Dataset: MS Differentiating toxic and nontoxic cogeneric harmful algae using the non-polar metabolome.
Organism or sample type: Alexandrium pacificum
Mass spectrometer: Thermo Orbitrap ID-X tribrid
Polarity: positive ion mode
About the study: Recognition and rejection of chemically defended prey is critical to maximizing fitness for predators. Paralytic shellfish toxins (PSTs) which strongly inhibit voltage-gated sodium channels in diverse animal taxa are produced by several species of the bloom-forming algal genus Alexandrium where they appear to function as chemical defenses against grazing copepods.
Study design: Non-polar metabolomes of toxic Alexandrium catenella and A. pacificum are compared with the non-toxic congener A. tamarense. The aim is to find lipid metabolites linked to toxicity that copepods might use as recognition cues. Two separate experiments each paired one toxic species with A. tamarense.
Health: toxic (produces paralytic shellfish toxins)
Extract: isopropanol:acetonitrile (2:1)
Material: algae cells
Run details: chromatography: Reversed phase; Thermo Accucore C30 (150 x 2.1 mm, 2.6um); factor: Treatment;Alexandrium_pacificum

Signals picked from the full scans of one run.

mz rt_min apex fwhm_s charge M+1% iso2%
794.591 5.26 3.8e5 6 1 59 -
537.535 5.27 3.5e6 4 1 38 8
655.539 5.27 2.5e6 8 1 45 -
538.483 5.27 1.3e6 4 1 36 -
566.514 5.27 1.3e6 4 1 38 -
257.190 5.27 1.3e6 4 1 23 -
1010.708 5.27 1.2e6 4 1 59 26
521.456 5.27 1.1e6 4 1 32 -
629.454 5.27 1.1e6 5 1 43 -
1199.016 5.27 9.9e5 3 1 83 35
335.258 5.27 9.8e5 4 1 20 -
313.274 5.27 9.5e5 4 - - -
966.682 5.27 9.0e5 20 1 61 -
652.532 5.27 4.0e5 5 1 53 -
589.494 5.27 4.0e5 6 1 60 -
173.449 5.27 3.8e5 7 - - -
678.614 5.28 2.0e6 8 - - -
290.220 5.28 1.5e6 4 - - -
578.514 5.28 1.2e6 6 1 44 -
239.179 5.28 1.0e6 4 1 22 -
1246.029 5.28 4.6e5 5 1 87 44
588.499 5.28 3.9e5 5 - - -
624.556 5.28 1.3e6 4 1 38 9
681.468 5.28 8.5e5 6 1 44 -
874.677 5.28 4.6e5 3 1 63 -
720.662 5.29 1.2e6 8 1 56 14
912.539 5.29 5.7e5 4 1 31 -
799.605 5.29 4.9e5 4 - - -
789.708 5.29 4.3e5 4 1 42 -
679.618 5.30 1.0e6 8 - - -
734.677 5.30 5.4e5 8 1 58 -
1011.661 5.30 4.5e5 4 1 28 -
659.572 5.31 2.8e6 6 1 46 11
891.527 5.31 1.5e6 4 1 79 18
704.630 5.31 1.2e6 6 - - -
996.643 5.31 1.2e6 4 1 69 29
908.530 5.31 9.4e5 4 - - -
950.687 5.31 5.1e5 18 1 69 -
1229.987 5.32 1.3e6 3 1 74 39
931.520 5.32 5.6e5 4 1 57 21
599.503 5.32 3.7e5 4 1 31 -
639.496 5.33 2.3e6 4 1 43 9
681.554 5.33 1.3e6 6 1 49 12
1088.834 5.33 1.1e6 5 1 67 31
746.677 5.33 8.2e5 6 1 56 -
662.572 5.33 6.3e5 4 1 44 -
1010.658 5.33 5.2e5 4 - - -
617.514 5.33 4.0e5 4 1 49 -
705.634 5.35 5.5e5 6 - - -
840.573 5.35 4.5e5 4 1 53 16
882.625 5.35 3.9e5 6 - - -
646.577 5.36 1.5e6 5 1 46 -
788.619 5.36 7.5e5 4 1 61 27
765.543 5.36 6.4e5 4 1 55 -
1253.987 5.36 5.6e5 3 1 91 -
1280.003 5.36 5.1e5 3 1 91 40
1004.797 5.36 5.0e5 4 1 62 22
613.624 5.37 1.9e6 5 1 51 12
627.640 5.37 8.7e5 5 1 42 -
564.535 5.37 6.1e5 6 1 36 -
952.724 5.37 3.8e5 6 - - -
719.594 5.39 1.9e6 6 1 52 13
1190.011 5.39 7.9e5 4 1 33 -
548.501 5.39 5.2e5 5 1 31 -
571.577 5.39 4.2e5 5 - - -
1371.990 5.39 4.0e5 4 1 81 -
776.583 5.39 3.7e5 4 1 49 -
685.551 5.40 1.4e6 3 - - -
735.661 5.40 1.3e6 4 1 47 -
257.190 5.40 1.1e6 5 1 21 -
311.237 5.40 1.1e6 6 - - -
731.484 5.40 8.8e5 6 1 50 -
1189.008 5.40 6.5e5 4 - - -
742.635 5.40 6.0e5 7 - - -
866.651 5.40 4.5e5 9 - - -
703.551 5.40 4.1e5 6 - - -
665.546 5.40 4.0e5 5 - - -
736.620 5.40 4.0e5 5 - - -
1299.047 5.40 2.7e6 4 1 98 47
679.470 5.40 1.8e6 6 1 51 10
924.693 5.40 7.9e5 4 1 65 27
992.697 5.40 6.1e5 9 1 82 -
948.671 5.40 5.1e5 8 - - -
918.682 5.40 4.9e5 5 - - -
385.274 5.41 1.1e6 6 1 32 -
860.661 5.41 8.5e5 4 1 46 -
962.708 5.41 7.7e5 4 1 70 28
924.525 5.41 6.4e5 4 - - -
908.740 5.41 4.7e5 4 1 50 -
1567.042 5.41 4.5e5 4 1 78 -
646.541 5.41 4.3e5 7 - - -
632.525 5.42 1.7e6 6 1 58 18
691.562 5.42 1.3e6 4 1 42 12
735.734 5.42 1.3e6 6 1 46 20
968.697 5.42 8.1e5 9 - - -
907.522 5.42 7.2e5 4 - - -
312.240 5.42 4.2e5 3 - - -
702.547 5.43 6.2e5 6 - - -
173.448 5.43 6.1e5 4 - - -
510.488 5.43 4.4e5 5 - - -
779.565 5.44 4.9e5 5 - - -
717.578 5.45 6.1e5 4 1 74 -
536.504 5.45 5.4e5 6 1 43 -
728.619 5.45 4.2e5 7 - - -
667.530 5.46 3.1e6 5 1 54 12
774.609 5.46 2.4e6 6 1 41 10
693.614 5.46 1.7e6 4 1 29 -
1325.063 5.46 1.5e6 4 1 103 53
923.553 5.46 7.2e5 5 1 65 -
936.693 5.46 6.9e5 4 1 59 -
969.701 5.46 6.3e5 7 1 43 -
339.289 5.47 2.4e6 5 1 28 -
649.519 5.47 1.4e6 5 1 47 -
782.593 5.47 1.1e6 5 1 51 -
800.604 5.47 9.1e5 2 1 67 -
1351.079 5.47 7.8e5 3 1 101 43
452.483 5.47 7.7e5 6 1 45 -
173.449 5.47 6.0e5 6 - - -
814.619 5.47 5.7e5 2 - - -
848.770 5.47 4.3e5 3 - - -
728.563 5.47 3.9e5 4 1 44 -
822.755 5.47 3.8e5 4 - - -
1356.034 5.49 2.3e6 4 1 92 49
886.677 5.49 2.0e6 4 1 64 24
711.567 5.49 1.1e6 5 1 40 -
705.486 5.49 9.9e5 6 1 60 17
719.630 5.49 8.8e5 6 1 51 12
1012.724 5.50 2.7e6 4 1 69 28
956.755 5.50 1.6e6 4 1 69 20
970.771 5.50 1.0e6 4 1 50 -
757.499 5.50 5.9e5 6 - - -
1082.802 5.51 2.6e6 4 1 69 26
1096.817 5.51 1.4e6 4 1 81 28
1040.755 5.51 1.2e6 4 1 59 22
914.708 5.51 8.3e5 4 1 66 20
1482.081 5.51 5.9e5 4 1 81 58
610.483 5.51 1.8e6 5 1 37 12
593.456 5.51 1.2e6 6 1 38 10
815.559 5.52 3.3e6 6 1 61 17
980.755 5.52 5.3e5 5 - - -
792.575 5.53 8.2e5 5 1 48 -
960.771 5.53 5.7e5 7 1 68 -
910.677 5.53 4.9e5 5 1 71 -
416.373 5.54 5.8e5 10 - - -
478.389 5.55 1.7e6 10 1 33 -
616.530 5.55 1.1e6 10 1 42 -
981.758 5.55 4.3e5 5 - - -
492.405 5.56 8.4e5 11 - - -
840.573 5.57 3.8e5 6 1 50 -
733.609 5.59 1.5e6 6 1 55 14
436.342 5.59 1.5e6 10 1 29 -
923.553 5.60 4.2e5 4 - - -
631.452 5.61 6.5e5 4 1 37 -
523.472 5.62 1.0e6 5 1 35 -
1098.985 5.62 6.9e5 3 1 69 24
558.509 5.63 2.0e6 4 1 39 7
570.620 5.63 6.4e5 3 - - -
1043.966 5.63 5.6e5 4 1 70 -
1021.985 5.63 5.4e5 4 1 66 34
1129.956 5.65 3.2e6 4 1 73 30
315.232 5.65 7.4e5 10 - - -
550.491 5.65 6.5e5 3 1 23 -
1125.000 5.65 5.6e5 3 1 59 34
1151.016 5.67 1.1e6 3 1 60 21
588.499 5.67 1.0e6 11 - - -
872.790 5.67 7.8e5 8 1 25 -
995.716 5.67 5.8e5 8 - - -
638.572 5.67 4.5e5 5 1 45 -
998.667 5.67 4.4e5 5 1 96 -
824.661 5.67 4.2e5 5 1 47 -
549.488 5.68 1.8e6 5 - - -
1069.982 5.68 9.0e5 6 1 76 29
605.454 5.68 4.4e5 6 1 40 -
285.242 5.68 4.1e5 5 - - -
1048.000 5.69 1.5e6 5 1 71 24
920.697 5.69 7.3e5 4 1 67 -
749.677 5.69 6.2e5 4 1 64 -
657.468 5.69 4.8e5 7 1 58 -
962.011 5.70 3.2e6 6 1 63 22
832.606 5.70 2.2e6 5 1 48 12
871.786 5.70 1.2e6 8 - - -
503.491 5.70 1.1e6 7 1 36 -
994.713 5.70 8.0e5 8 - - -
673.588 5.70 5.6e5 4 1 49 -
621.557 5.70 4.5e5 5 - - -
715.527 5.71 2.3e6 4 1 51 14
526.567 5.71 2.1e6 8 1 35 6
1205.987 5.71 8.5e5 4 1 63 33
693.614 5.71 8.2e5 4 1 61 -
1282.018 5.71 4.3e5 5 1 89 40
1049.116 5.71 3.8e5 6 1 98 -
639.496 5.72 1.9e6 4 1 32 -
738.603 5.72 9.3e5 5 1 59 12
554.598 5.72 8.5e5 8 1 37 -
1232.003 5.72 7.1e5 3 1 73 31
988.027 5.72 5.7e5 4 1 90 -
1124.032 5.72 5.0e5 3 1 82 -
594.630 5.73 1.9e6 4 1 42 -
688.588 5.73 1.3e6 5 1 35 14
608.645 5.73 1.2e6 5 1 36 -
729.575 5.73 7.4e5 3 1 52 -
525.547 5.73 6.1e5 8 - - -
916.745 5.73 6.1e5 7 1 66 -
938.708 5.73 5.0e5 6 - - -
173.449 5.73 4.8e5 8 - - -
719.630 5.73 4.8e5 4 1 57 -
1008.786 5.73 4.4e5 6 1 58 -
752.651 5.73 4.3e5 3 1 47 -
778.667 5.74 2.4e6 4 1 57 13
1072.817 5.74 2.3e6 4 1 72 34
1016.755 5.74 1.5e6 4 1 72 27
643.530 5.74 7.5e5 4 1 50 -
993.679 5.74 5.6e5 4 1 75 -
564.499 5.74 4.3e5 9 1 34 -
970.713 5.74 4.1e5 6 - - -
750.636 5.74 4.1e5 3 - - -
497.456 5.74 3.8e5 11 - - -
1420.049 5.74 8.2e5 3 1 89 45
834.730 5.74 7.4e5 4 1 53 -
766.577 5.75 2.2e6 7 1 57 18
942.549 5.75 1.6e6 4 1 32 11
820.714 5.75 1.5e6 4 1 47 13
912.692 5.75 5.9e5 4 1 61 -
658.577 5.75 5.9e5 6 - - -
907.522 5.76 2.2e6 5 1 59 18
707.594 5.76 8.6e5 7 1 45 -
982.771 5.76 8.1e5 4 1 56 23
634.577 5.76 4.5e5 10 1 39 -
1026.653 5.77 2.9e6 6 1 75 20
1040.669 5.77 2.1e6 5 1 83 27
961.530 5.77 1.2e6 5 1 60 18
771.533 5.77 4.8e5 7 - - -
996.786 5.77 4.7e5 4 1 72 20
938.541 5.78 2.0e6 5 - - -
592.530 5.78 6.1e5 9 1 39 -
794.608 5.78 5.9e5 7 1 49 18
291.232 5.78 5.6e5 10 1 20 -
686.572 5.79 2.1e6 4 1 41 10
1122.833 5.80 3.5e6 5 1 77 29
1066.771 5.80 2.6e6 5 1 64 28
1043.695 5.80 1.1e6 4 1 77 27
691.527 5.80 4.2e5 4 1 59 -
630.582 5.81 4.1e5 4 1 29 -
566.551 5.82 4.4e5 5 1 45 -
812.619 5.83 6.1e5 5 1 64 17
720.650 5.84 4.0e5 4 1 41 -
649.517 5.85 3.3e6 5 1 46 10
672.593 5.85 3.0e6 5 1 46 11
621.507 5.85 4.7e5 5 1 41 -
758.222 5.86 3.4e6 4 1 51 33
616.551 5.86 7.9e5 5 1 37 -
1242.024 5.86 3.8e5 4 1 97 42
568.530 5.86 2.7e6 4 1 44 8
614.514 5.86 1.2e6 5 1 46 5
798.682 5.86 6.5e5 6 1 56 21
984.606 5.86 5.8e5 4 1 78 27
624.593 5.86 5.6e5 6 1 49 -
1028.659 5.86 3.8e5 3 - - -
523.472 5.87 2.2e6 4 1 38 6
610.577 5.87 1.6e6 5 1 36 9
540.499 5.87 1.2e6 6 1 37 -
545.454 5.87 1.2e6 5 1 39 7
1208.003 5.87 1.1e6 4 1 73 34
683.484 5.87 5.7e5 4 1 38 -
295.263 5.87 5.4e5 4 1 21 -
575.503 5.88 8.3e5 4 1 42 -
594.630 5.88 8.0e5 6 1 38 -
608.646 5.88 4.9e5 5 1 37 -
638.572 5.88 4.9e5 4 1 39 -
507.525 5.89 9.5e5 5 1 33 -
648.713 5.91 4.6e5 7 1 47 -
872.719 5.92 5.3e5 5 1 49 15
636.556 5.93 1.2e6 4 1 44 9
767.559 5.97 3.7e5 4 1 47 -
762.603 5.98 1.2e6 5 1 54 13
865.511 5.98 5.1e5 6 1 77 16
958.771 5.98 2.8e6 4 1 61 20
888.692 5.98 1.6e6 4 1 48 16
916.724 5.98 1.3e6 4 1 57 16
893.648 5.98 7.6e5 4 1 60 15
972.786 5.99 1.9e6 4 1 60 22
660.556 6.01 1.4e6 6 1 40 10
665.512 6.01 4.4e5 6 1 48 -
982.771 6.07 8.3e5 6 1 61 18
996.786 6.07 5.1e5 6 1 73 27
1022.802 6.08 2.9e6 6 1 75 24
938.708 6.08 2.9e6 6 1 60 14
966.739 6.08 2.2e6 6 1 64 22
614.514 6.08 1.3e6 6 1 44 11
943.663 6.08 1.2e6 6 1 62 21
642.546 6.08 1.1e6 6 1 45 11
684.593 6.08 5.4e5 5 1 45 13
912.693 6.08 5.4e5 6 1 57 -
619.470 6.08 4.9e5 12 1 41 9
769.607 6.10 8.3e5 4 1 51 15
747.625 6.11 7.2e5 4 1 55 12
792.683 6.11 5.7e5 4 1 41 17
610.541 6.12 1.0e6 6 1 42 10
615.496 6.12 5.5e5 7 1 41 -
1040.755 6.12 4.5e5 4 1 86 31
730.671 6.12 3.9e5 5 1 53 -
1280.075 6.13 2.5e6 4 1 87 42
629.551 6.13 1.3e6 4 1 37 10
351.253 6.13 7.7e5 5 1 25 -
716.655 6.13 7.0e5 4 1 57 14
1110.833 6.13 6.4e5 4 1 77 29
1244.039 6.13 5.6e5 5 1 81 44
673.588 6.13 5.3e5 5 - - -
1218.023 6.13 4.0e5 5 1 92 42
590.549 6.13 3.8e5 6 1 41 -
1124.849 6.13 3.7e5 4 1 109 37
568.566 6.14 3.1e6 4 1 39 9
667.506 6.14 5.8e5 6 1 43 -
661.588 6.14 4.1e5 4 1 48 -
763.765 6.15 3.9e5 9 1 73 -
687.603 6.16 4.4e5 5 1 46 -
832.606 6.17 9.6e5 5 1 56 17
820.606 6.18 5.5e5 5 1 48 -
666.687 6.19 3.2e6 4 1 46 10
565.567 6.19 3.0e6 5 1 39 8
610.625 6.19 1.4e6 5 1 46 12
587.549 6.19 4.5e5 5 1 37 -
636.556 6.20 1.1e6 5 1 43 9
736.588 6.20 5.3e5 5 1 63 -
762.603 6.20 4.7e5 4 1 57 19
980.755 6.20 4.3e5 6 1 68 -
957.679 6.21 3.7e5 7 1 65 24
952.724 6.22 4.7e5 7 1 72 23
594.546 6.22 8.8e5 4 1 36 -
830.687 6.22 6.2e5 4 1 46 13
760.609 6.22 4.6e5 5 1 43 -
571.470 6.22 4.3e5 4 1 40 -
844.703 6.22 4.1e5 4 1 52 17
566.514 6.23 6.0e5 4 1 41 -
972.786 6.26 4.5e5 4 1 61 26
413.266 6.27 8.3e5 44 - - -
958.771 6.27 7.3e5 4 1 59 19
888.692 6.27 4.1e5 4 1 66 -
1074.833 6.28 7.6e5 4 1 74 26
1018.771 6.28 4.9e5 5 1 88 26
1060.817 6.29 1.2e6 4 1 71 26
990.739 6.29 8.4e5 4 1 62 -
616.509 6.31 6.1e5 5 1 54 -
712.588 6.32 1.9e6 4 1 46 9
943.499 6.32 1.7e6 4 1 70 38
925.488 6.32 9.1e5 4 1 68 47
810.625 6.32 8.8e5 4 1 48 14
717.543 6.32 4.6e5 4 1 40 -
984.786 6.33 3.3e6 4 1 64 21
998.802 6.33 2.0e6 4 1 73 22
914.708 6.33 1.9e6 4 1 63 -
714.603 6.33 1.5e6 6 1 50 11
942.739 6.33 1.3e6 4 1 60 19
880.703 6.33 1.1e6 4 1 58 17
894.718 6.33 7.1e5 4 1 64 18
838.656 6.33 4.4e5 5 1 59 -
669.546 6.33 4.4e5 4 1 40 -
908.755 6.34 3.0e6 4 1 64 17
838.677 6.34 2.1e6 4 1 51 14
922.771 6.34 1.9e6 4 1 64 22
866.708 6.34 1.3e6 4 1 49 17
919.664 6.34 6.2e5 5 1 58 20
769.607 6.34 5.8e5 7 1 57 17
644.561 6.34 2.6e6 4 1 43 8
900.729 6.34 1.5e6 4 1 58 -
649.517 6.34 9.2e5 4 1 42 -
1024.817 6.34 7.2e5 2 1 72 30
843.632 6.34 6.8e5 4 1 52 15
800.604 6.34 4.7e5 3 - - -
660.556 6.35 1.0e6 6 1 47 12
1010.802 6.35 1.0e6 4 1 64 -
940.724 6.35 7.2e5 4 1 60 -
590.551 6.35 7.0e5 4 1 41 -
677.656 6.35 6.4e5 4 1 52 -
906.718 6.35 4.5e5 6 - - -
968.755 6.35 3.8e5 5 1 79 -
1008.786 6.36 1.3e6 5 1 66 -
938.708 6.36 9.1e5 5 1 72 -
1022.802 6.36 8.2e5 5 1 83 -
966.739 6.36 5.6e5 6 1 69 -
635.609 6.36 5.3e5 4 1 54 -
691.671 6.36 3.8e5 4 1 49 -
480.514 6.37 4.4e5 6 1 39 -
747.625 6.38 1.5e6 7 1 45 12
1034.802 6.38 5.2e5 8 1 67 -
830.687 6.38 4.8e5 4 1 55 -
1048.818 6.38 3.8e5 7 1 74 30
677.548 6.40 4.8e5 5 1 43 -
700.624 6.40 4.5e5 4 - - -
437.345 6.40 4.4e5 49 - - -
906.661 6.41 2.1e6 4 1 66 21
672.593 6.41 1.4e6 4 1 48 12
883.585 6.41 1.3e6 4 1 54 21
948.708 6.41 6.0e5 3 1 67 23
842.687 6.41 5.9e5 5 1 61 -
1023.748 6.41 5.2e5 13 - - -
1254.866 6.41 4.7e5 4 1 87 28
962.723 6.41 3.9e5 4 1 90 -
1092.738 6.42 1.5e6 3 1 77 -
866.630 6.42 1.4e6 3 1 55 19
